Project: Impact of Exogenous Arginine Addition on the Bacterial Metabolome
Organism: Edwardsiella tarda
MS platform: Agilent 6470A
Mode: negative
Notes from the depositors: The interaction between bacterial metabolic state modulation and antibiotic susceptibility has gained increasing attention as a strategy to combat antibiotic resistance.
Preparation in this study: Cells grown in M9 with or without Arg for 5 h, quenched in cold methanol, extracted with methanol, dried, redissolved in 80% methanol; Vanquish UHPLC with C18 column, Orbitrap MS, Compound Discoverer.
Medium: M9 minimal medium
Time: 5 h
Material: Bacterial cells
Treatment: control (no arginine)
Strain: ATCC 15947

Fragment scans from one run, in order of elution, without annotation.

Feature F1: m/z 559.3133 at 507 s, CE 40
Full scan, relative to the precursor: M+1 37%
78.9578 (16), 110.9742 (8), 152.9948 (23), 196.0383 (4), 227.2012 (100), 228.2050 (5), 424.2467 (24), 492.2336 (7), 559.3146 (30)

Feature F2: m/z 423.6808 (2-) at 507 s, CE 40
78.9578 (12), 196.0375 (8), 227.2014 (100)

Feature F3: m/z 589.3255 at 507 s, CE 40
71.9641 (7), 78.9579 (46), 112.9844 (96), 140.0084 (8), 152.9948 (100), 217.7816 (26), 217.8211 (7), 224.8329 (9), 227.2008 (23), 248.9604 (35), 253.2176 (56), 316.9493 (22), 454.2429 (10), 589.3277 (62)

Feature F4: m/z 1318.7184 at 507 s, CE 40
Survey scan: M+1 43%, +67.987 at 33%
140.0104 (4), 196.0373 (8), 227.2013 (100), 424.2469 (62), 871.4846 (26)

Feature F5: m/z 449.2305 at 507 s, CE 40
253.2181 (100)

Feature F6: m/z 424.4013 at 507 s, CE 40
78.9578 (11), 140.0107 (4), 196.0373 (8), 227.2016 (100), 228.2045 (6)

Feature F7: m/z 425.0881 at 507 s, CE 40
78.9578 (18), 140.0106 (6), 196.0373 (11), 227.2016 (100), 228.2047 (55)

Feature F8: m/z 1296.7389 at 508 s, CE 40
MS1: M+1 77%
196.0374 (9), 227.2012 (100), 424.2467 (49), 871.4839 (37)

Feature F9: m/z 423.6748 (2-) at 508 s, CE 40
78.9578 (7), 196.0374 (7), 227.2013 (100)

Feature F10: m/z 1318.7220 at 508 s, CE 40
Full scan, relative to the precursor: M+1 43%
140.0108 (4), 196.0374 (9), 227.2012 (100), 424.2468 (60), 871.4844 (25)

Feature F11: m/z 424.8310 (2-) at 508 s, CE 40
78.9578 (11), 140.0107 (4), 196.0372 (9), 227.2013 (100), 228.2045 (12)

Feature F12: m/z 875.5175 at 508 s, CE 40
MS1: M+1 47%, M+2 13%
78.9578 (13), 196.0369 (7), 227.2011 (63), 253.2171 (100), 424.2468 (52), 450.2623 (58)
